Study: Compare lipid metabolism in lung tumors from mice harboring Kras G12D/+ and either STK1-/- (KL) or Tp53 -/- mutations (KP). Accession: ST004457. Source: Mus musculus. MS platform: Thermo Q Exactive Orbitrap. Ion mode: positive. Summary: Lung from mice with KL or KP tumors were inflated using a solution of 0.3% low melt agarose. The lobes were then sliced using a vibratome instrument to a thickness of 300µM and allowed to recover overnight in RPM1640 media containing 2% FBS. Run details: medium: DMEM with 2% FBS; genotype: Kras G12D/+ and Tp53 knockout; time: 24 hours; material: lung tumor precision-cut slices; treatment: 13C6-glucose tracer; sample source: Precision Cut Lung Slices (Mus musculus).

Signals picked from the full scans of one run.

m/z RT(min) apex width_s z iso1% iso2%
841.577 11.78 3.9e6 10 1 34 -
863.788 11.78 2.6e6 6 - - -
549.487 11.78 1.9e6 6 1 40 -
702.587 11.78 1.2e6 5 - - -
952.822 11.78 1.2e6 6 - - -
1480.060 11.78 1.2e6 3 - - -
1000.831 11.78 1.0e6 4 - - -
816.573 11.78 9.5e5 5 - - -
950.817 11.79 5.3e6 5 - - -
946.785 11.79 4.8e6 6 - - -
903.810 11.79 2.7e6 10 - - -
974.817 11.79 2.5e6 5 - - -
856.774 11.79 2.5e6 5 1 72 -
973.795 11.79 1.8e6 4 - - -
887.788 11.80 3.4e6 6 1 31 -
1513.103 11.80 2.5e6 3 - - -
970.785 11.80 2.4e6 6 - - -
768.553 11.80 1.8e6 4 - - -
686.555 11.80 1.6e6 4 1 51 -
932.863 11.80 1.5e6 4 1 79 -
867.816 11.80 1.5e6 7 - - -
1599.130 11.80 1.3e6 3 - - -
950.797 11.80 9.9e5 3 - - -
531.462 11.80 9.0e5 7 - - -
922.778 11.80 7.4e5 3 - - -
840.573 11.81 5.7e6 10 - - -
828.550 11.81 5.4e6 4 1 55 -
814.594 11.81 5.0e6 4 - - -
1455.109 11.81 3.1e6 3 1 58 -
1496.066 11.81 2.4e6 4 1 79 -
714.618 11.81 2.0e6 6 - - -
831.559 11.81 1.6e6 3 - - -
704.559 11.81 1.5e6 7 - - -
724.527 11.81 1.4e6 3 - - -
556.529 11.81 1.1e6 5 - - -
506.493 11.81 7.9e5 3 - - -
850.766 11.81 7.1e5 4 - - -
823.625 11.82 4.6e6 4 1 40 -
1452.098 11.82 4.3e6 7 1 122 -
554.514 11.82 1.2e6 4 - - -
577.518 11.82 9.7e5 4 - - -
1527.107 11.83 4.8e6 8 - - -
1529.116 11.83 3.5e6 6 1 55 31
1497.140 11.83 2.5e6 9 - - -
1488.098 11.83 1.4e6 5 - - -
1570.086 11.83 1.3e6 3 1 120 -
1601.173 11.83 1.2e6 5 - - -
1603.181 11.83 1.1e6 3 - - -
775.559 11.83 2.0e6 3 1 64 90
1574.093 11.83 1.5e6 2 - - -
1599.169 11.83 1.4e6 3 - - -
814.574 11.83 1.0e6 4 1 76 -
748.584 11.83 1.0e6 5 - - -
1546.085 11.84 4.0e6 3 1 88 49
1575.170 11.84 2.7e6 3 1 75 88
727.576 11.84 2.3e6 4 1 68 -
731.590 11.84 1.9e6 5 - - -
1509.137 11.84 1.5e6 3 - - -
1553.108 11.84 1.3e6 3 - - -
773.551 11.84 1.3e6 5 - - -
781.578 11.84 1.1e6 7 - - -
771.544 11.84 8.1e5 4 - - -
1478.109 11.85 6.7e6 7 1 108 -
1503.110 11.85 6.3e6 8 1 51 88
804.551 11.85 4.3e6 6 1 60 -
774.556 11.85 1.4e6 5 - - -
779.573 11.85 1.4e6 8 - - -
623.502 11.85 9.9e5 7 - - -
1481.125 11.86 7.3e6 5 1 78 48
1549.091 11.86 3.7e6 5 1 111 -
1528.109 11.86 3.4e6 7 - - -
1475.122 11.86 1.6e6 4 - - -
1487.143 11.86 9.1e5 6 1 87 100
1529.174 11.87 4.0e6 6 1 94 -
800.629 11.87 3.2e6 4 1 60 -
694.554 11.87 2.8e6 3 1 39 98
698.569 11.87 2.8e6 6 1 37 73
1480.073 11.87 1.4e6 3 1 67 -
866.625 11.87 7.2e5 7 - - -
1448.106 11.88 7.0e6 5 1 74 -
1472.106 11.88 3.7e6 3 1 73 -
777.633 11.88 3.2e6 7 - - -
734.511 11.88 9.4e5 2 - - -
1504.036 11.88 8.3e5 6 - - -
737.609 11.88 7.6e5 5 - - -
772.527 11.89 3.4e6 7 1 56 -
1558.191 11.89 2.2e6 7 1 94 51
702.582 11.89 1.5e6 5 - - -
768.813 11.89 6.7e5 4 - - -
1452.123 11.90 3.6e6 6 1 101 -
781.555 11.90 3.1e6 10 - - -
1463.032 11.90 7.6e5 4 - - -
1477.092 11.90 7.5e6 5 - - -
1480.036 11.90 3.0e6 5 1 110 65
751.560 11.90 2.4e6 4 1 64 88
1535.194 11.90 1.9e6 6 1 64 -
697.565 11.90 1.6e6 5 - - -
600.506 11.90 1.4e6 10 - - -
750.557 11.90 1.2e6 6 - - -
747.546 11.91 1.6e6 4 - - -
749.553 11.91 1.4e6 6 - - -
602.513 11.91 9.3e5 6 - - -
1474.080 11.92 7.3e6 5 1 112 59
1450.118 11.92 5.8e6 6 1 98 -
575.503 11.92 4.4e6 6 - - -
1459.047 11.92 3.6e6 4 1 82 -
746.542 11.92 1.7e6 3 - - -
727.559 11.92 1.6e6 5 1 73 -
725.552 11.92 1.1e6 6 - - -
1472.066 11.92 1.0e6 5 1 87 -
712.558 11.92 9.3e5 8 - - -
843.584 11.92 7.6e5 5 - - -
1456.037 11.93 5.9e6 4 1 98 37
842.626 11.93 2.9e6 7 1 61 -
1432.036 11.93 2.3e6 5 1 91 56
700.587 11.93 2.0e6 5 1 64 82
755.575 11.93 2.0e6 7 1 59 57
1488.041 11.93 6.7e5 3 - - -
1454.134 11.94 2.9e6 5 1 55 40
599.503 11.94 2.7e6 10 - - -
710.512 11.94 2.6e6 6 1 55 -
754.573 11.94 2.3e6 6 - - -
750.532 11.94 1.5e6 5 - - -
699.582 11.94 1.4e6 5 - - -
703.595 11.94 1.4e6 5 - - -
704.598 11.94 1.3e6 6 1 51 -
575.476 11.94 1.1e6 6 - - -
845.636 11.94 1.0e6 4 - - -
727.537 11.94 9.8e5 5 - - -
578.513 11.94 9.3e5 6 - - -
648.496 11.95 2.5e6 5 1 39 -
576.506 11.95 2.0e6 6 - - -
762.505 11.95 1.9e6 2 - - -
738.505 11.95 1.9e6 4 - - -
698.580 11.95 1.9e6 4 - - -
1507.051 11.95 1.4e6 10 - - -
882.601 11.95 1.1e6 6 - - -
800.579 11.95 1.1e6 5 - - -
894.754 11.95 1.0e6 8 - - -
1408.071 11.95 9.4e5 4 - - -
1448.066 11.95 9.2e5 6 - - -
1530.070 11.95 7.8e5 5 - - -
1424.104 11.95 7.4e5 4 - - -
729.566 11.96 1.8e6 6 1 73 98
607.566 11.96 1.4e6 5 - - -
1511.166 11.96 1.0e6 4 1 73 -
878.780 11.96 6.9e5 7 - - -
742.573 11.97 1.8e6 8 - - -
627.534 11.97 9.4e5 8 - - -
781.621 11.97 8.9e5 8 - - -
1614.146 11.97 7.3e5 4 - - -
793.591 11.97 2.8e6 5 1 42 -
1507.140 11.97 2.7e6 4 1 74 -
1531.144 11.97 1.5e6 6 1 77 -
821.628 11.97 1.5e6 4 1 58 86
1616.158 11.97 1.1e6 6 1 138 97
837.546 11.97 9.8e5 7 - - -
825.642 11.97 9.2e5 3 - - -
650.512 11.97 8.7e5 5 - - -
1488.096 11.97 8.0e5 5 - - -
1425.108 11.97 6.7e5 3 - - -
1572.171 11.98 6.2e6 6 1 57 45
1595.170 11.98 4.9e6 4 1 106 59
896.770 11.98 3.2e6 8 - - -
1551.112 11.98 2.6e6 7 1 77 95
886.786 11.98 2.6e6 9 - - -
1476.134 11.98 2.3e6 6 - - -
1529.119 11.98 2.1e6 5 - - -
700.572 11.98 2.0e6 5 1 32 -
1504.131 11.98 1.9e6 4 1 94 -
1506.050 11.98 1.6e6 5 - - -
875.790 11.98 1.3e6 7 - - -
819.622 11.98 1.1e6 5 1 67 -
1574.113 11.98 9.8e5 5 1 101 92
1486.066 11.98 9.3e5 5 - - -
1559.167 11.98 7.7e5 2 - - -
820.738 11.99 5.9e6 10 - - -
859.653 11.99 5.1e6 6 1 55 17
768.588 11.99 2.6e6 7 1 41 -
899.779 11.99 2.6e6 7 - - -
1533.154 11.99 2.4e6 5 1 117 51
1478.140 11.99 1.9e6 5 1 73 56
856.775 11.99 1.8e6 8 1 70 -
1577.123 11.99 1.6e6 4 1 47 -
867.816 11.99 1.3e6 7 1 64 -
928.833 11.99 1.3e6 8 - - -
1510.159 11.99 1.2e6 4 - - -
712.527 11.99 1.1e6 6 1 61 -
817.614 11.99 1.0e6 6 - - -
816.574 11.99 1.0e6 9 1 56 -
1204.776 11.99 9.0e5 4 - - -
1187.751 11.99 8.6e5 4 - - -
898.771 11.99 7.8e5 4 - - -
927.811 11.99 7.8e5 5 - - -
950.816 12.00 4.8e6 8 1 57 -
974.818 12.00 4.3e6 7 - - -
815.992 12.00 3.2e6 4 - - -
750.543 12.00 3.0e6 5 1 41 -
950.790 12.00 1.9e6 6 - - -
788.520 12.00 1.9e6 4 - - -
830.567 12.00 1.7e6 5 1 50 -
1533.069 12.00 1.2e6 3 - - -
755.599 12.00 1.2e6 5 1 76 106
932.863 12.00 1.1e6 6 - - -
882.793 12.00 9.9e5 8 - - -
881.791 12.00 8.1e5 10 - - -
606.553 12.00 6.7e5 8 - - -
889.021 12.01 4.9e6 4 1 42 -
1474.123 12.01 3.5e6 7 1 90 -
862.785 12.01 2.8e6 9 - - -
1265.845 12.01 2.5e6 5 1 78 -
719.605 12.01 2.2e6 4 - - -
849.763 12.01 2.0e6 7 - - -
970.785 12.01 1.7e6 8 1 88 -
1498.123 12.01 1.3e6 5 1 85 -
1463.123 12.01 9.5e5 5 - - -
800.597 12.01 9.2e5 5 - - -
860.313 12.01 9.0e5 4 - - -
832.775 12.01 8.9e5 7 - - -
1535.077 12.01 8.2e5 4 - - -
778.574 12.01 8.1e5 6 - - -
704.522 12.02 3.2e6 5 - - -
1477.136 12.02 2.4e6 7 - - -
797.587 12.02 2.1e6 13 1 50 -
625.519 12.02 1.9e6 4 - - -
846.754 12.02 1.8e6 9 1 61 -
601.519 12.02 1.6e6 5 1 45 -
1508.058 12.02 1.3e6 12 1 113 104
829.502 12.02 1.1e6 2 - - -
754.596 12.02 8.2e5 7 - - -
906.790 12.03 6.8e6 7 1 65 23
512.197 12.03 4.3e6 5 1 29 -
975.820 12.03 3.4e6 8 1 31 -
816.494 12.03 2.9e6 5 - - -
632.509 12.03 2.2e6 4 1 31 -
522.597 12.03 2.0e6 7 - - -
897.772 12.03 2.0e6 8 - - -
1631.982 12.03 1.2e6 4 - - -
997.796 12.03 1.2e6 7 - - -
816.995 12.03 1.2e6 5 - - -
780.589 12.03 1.1e6 5 1 51 -
936.801 12.03 9.6e5 6 1 71 -
776.559 12.03 9.4e5 3 - - -
1000.832 12.03 9.3e5 7 - - -
902.029 12.03 8.4e5 3 - - -
885.804 12.03 8.1e5 2 - - -
933.867 12.03 7.7e5 7 - - -
734.966 12.03 7.4e5 2 - - -
920.769 12.04 4.3e6 7 1 58 23
858.600 12.04 3.6e6 7 1 52 23
923.780 12.04 3.6e6 7 1 31 -
889.523 12.04 3.5e6 7 1 30 -
861.610 12.04 2.9e6 6 1 54 -
994.785 12.04 2.2e6 7 1 77 29
1777.036 12.04 1.8e6 5 1 78 66
973.795 12.04 1.7e6 8 - - -
1432.112 12.04 1.4e6 4 1 124 -
720.609 12.04 1.2e6 5 - - -
804.574 12.04 1.2e6 7 - - -
952.823 12.04 1.1e6 7 - - -
974.749 12.04 8.5e5 5 - - -
755.540 12.04 7.0e5 4 - - -
837.609 12.04 6.2e6 6 1 56 25
796.584 12.04 4.5e6 12 - - -
657.235 12.04 2.5e6 4 - - -
902.530 12.04 1.7e6 4 2 62 -
740.555 12.04 1.3e6 3 - - -
705.526 12.04 1.1e6 7 - - -
828.999 12.04 9.9e5 3 - - -
774.542 12.04 9.8e5 8 - - -
705.561 12.04 9.8e5 2 - - -
850.767 12.04 9.1e5 7 - - -
531.462 12.04 8.3e5 7 - - -
779.580 12.04 6.7e5 4 - - -
820.584 12.05 5.1e6 4 1 45 -
799.636 12.05 2.1e6 4 1 54 57
1577.160 12.05 2.0e6 2 1 63 -
823.594 12.05 1.7e6 4 - - -
794.619 12.05 1.7e6 4 - - -
728.603 12.05 1.7e6 3 - - -
1574.146 12.05 1.4e6 3 1 107 -
879.784 12.05 9.7e5 9 - - -
1291.863 12.05 8.5e5 3 - - -
795.621 12.06 2.6e6 3 1 79 105
752.558 12.06 1.0e6 3 - - -
1484.145 12.06 1.0e6 6 - - -
1335.851 12.06 9.0e5 6 - - -
795.563 12.06 8.0e5 2 - - -
533.492 12.06 6.9e5 3 - - -
1476.099 12.07 3.9e6 4 1 92 47
1466.113 12.07 3.5e6 9 1 93 -
1408.074 12.07 3.1e6 4 1 66 54
676.527 12.07 2.8e6 7 1 40 -
1504.111 12.07 1.5e6 5 - - -
816.553 12.07 1.3e6 3 - - -
1492.131 12.08 7.2e6 6 - - -
706.574 12.08 9.0e5 3 - - -
1465.170 12.09 3.2e6 4 1 128 61
1503.246 12.09 1.2e6 3 - - -
1451.084 12.09 7.4e5 3 - - -
1557.148 12.10 7.9e5 4 - - -
765.673 12.11 5.1e6 8 - - -
1526.147 12.11 7.3e6 10 - - -
610.183 12.12 1.9e6 5 1 63 43
1496.048 12.12 1.5e6 6 - - -
724.998 12.13 1.6e6 6 - - -
744.330 12.13 1.6e6 7 - - -
607.509 12.13 8.1e5 6 - - -
799.594 12.14 3.7e6 8 - - -
1514.093 12.14 1.4e6 5 - - -
764.670 12.15 3.5e6 9 - - -
1507.153 12.15 2.1e6 5 - - -
1497.050 12.15 1.9e6 5 - - -
1533.148 12.15 1.8e6 6 - - -
1510.159 12.15 1.7e6 11 - - -
1438.116 12.15 1.7e6 7 - - -
1426.084 12.15 1.4e6 3 1 117 -
705.589 12.15 1.0e6 3 - - -
795.599 12.16 3.6e6 6 1 41 -
1513.176 12.16 1.2e6 13 1 57 -
775.595 12.17 5.8e6 7 - - -
754.537 12.17 3.9e6 6 1 57 -
767.679 12.17 3.4e6 9 - - -
1515.096 12.17 1.6e6 5 - - -
770.510 12.17 1.0e6 9 - - -
1441.135 12.17 7.9e5 3 - - -
1527.151 12.17 7.2e6 10 - - -
693.525 12.17 4.1e6 5 1 30 74
1490.095 12.17 3.5e6 5 1 106 105
1439.121 12.17 1.4e6 7 - - -
794.625 12.17 1.4e6 3 - - -
1508.149 12.17 1.4e6 4 1 137 -
800.598 12.17 1.1e6 6 - - -
583.508 12.18 5.3e6 5 - - -
746.508 12.18 3.5e6 6 1 65 -
816.589 12.19 3.4e6 5 1 64 -
776.598 12.19 2.2e6 7 1 43 -
1498.061 12.19 2.0e6 5 1 93 -
1535.163 12.19 1.6e6 8 1 132 -
1511.165 12.19 1.6e6 7 - - -
1551.152 12.19 1.3e6 5 - - -
995.789 12.19 9.3e5 11 - - -
1506.090 12.19 6.9e5 3 - - -
753.553 12.20 6.6e6 8 1 41 16
1434.089 12.20 4.2e6 4 1 93 42
1467.100 12.20 1.9e6 3 - - -
730.538 12.20 1.9e6 7 1 66 -
836.606 12.20 1.4e6 6 - - -
502.292 12.20 1.0e6 4 - - -
1424.048 12.21 6.4e6 4 1 83 -
553.568 12.21 3.4e6 6 1 50 -
669.333 12.21 2.0e6 4 1 41 -
668.618 12.21 1.0e6 8 - - -
1561.177 12.21 9.5e5 5 - - -
757.622 12.22 6.9e6 6 1 53 -
571.578 12.22 2.9e6 6 - - -
584.512 12.22 1.9e6 7 - - -
1400.045 12.22 9.4e5 3 - - -
863.626 12.22 8.6e5 7 - - -
946.776 12.23 6.4e6 15 - - -
1508.105 12.23 3.5e6 5 - - -
1537.176 12.23 1.6e6 4 - - -
1464.115 12.24 4.2e6 9 1 50 -
1426.058 12.24 4.0e6 6 1 54 -
1552.166 12.24 3.7e6 5 1 93 -
1513.210 12.24 1.3e6 3 1 81 -
785.668 12.24 1.2e6 5 - - -
823.604 12.24 6.8e5 3 - - -
585.498 12.24 6.5e5 4 - - -
1442.057 12.24 3.0e6 6 1 105 -
722.510 12.24 1.4e6 5 1 44 -
572.582 12.24 1.4e6 5 - - -
787.674 12.24 1.2e6 5 - - -
759.628 12.24 1.2e6 5 - - -
1534.118 12.24 1.1e6 9 1 91 -
779.647 12.25 3.9e6 7 1 34 30
1509.108 12.25 2.7e6 6 - - -
786.581 12.25 2.7e6 10 - - -
1418.056 12.25 1.0e6 7 1 94 -
1582.196 12.25 8.5e5 4 - - -
783.660 12.25 8.0e5 4 - - -
1556.187 12.26 2.1e6 11 - - -
1446.077 12.26 1.7e6 6 1 109 -
578.522 12.26 1.6e6 6 - - -
546.524 12.26 1.5e6 8 - - -
994.785 12.26 1.4e6 12 - - -
564.534 12.26 1.3e6 6 - - -
789.681 12.26 1.1e6 5 - - -
1578.183 12.26 9.7e5 7 1 101 -
798.540 12.26 7.4e5 2 - - -
1421.071 12.26 7.2e5 6 - - -
1510.120 12.27 5.7e6 7 1 122 -
1478.115 12.27 4.5e6 5 1 108 63
585.524 12.27 3.1e6 7 1 41 -
1491.136 12.27 2.4e6 5 1 83 44
822.600 12.27 1.1e6 12 - - -
561.524 12.27 9.8e5 6 - - -
1540.226 12.27 9.0e5 4 - - -
780.552 12.27 9.0e5 6 - - -
1481.124 12.28 4.2e6 5 1 72 38
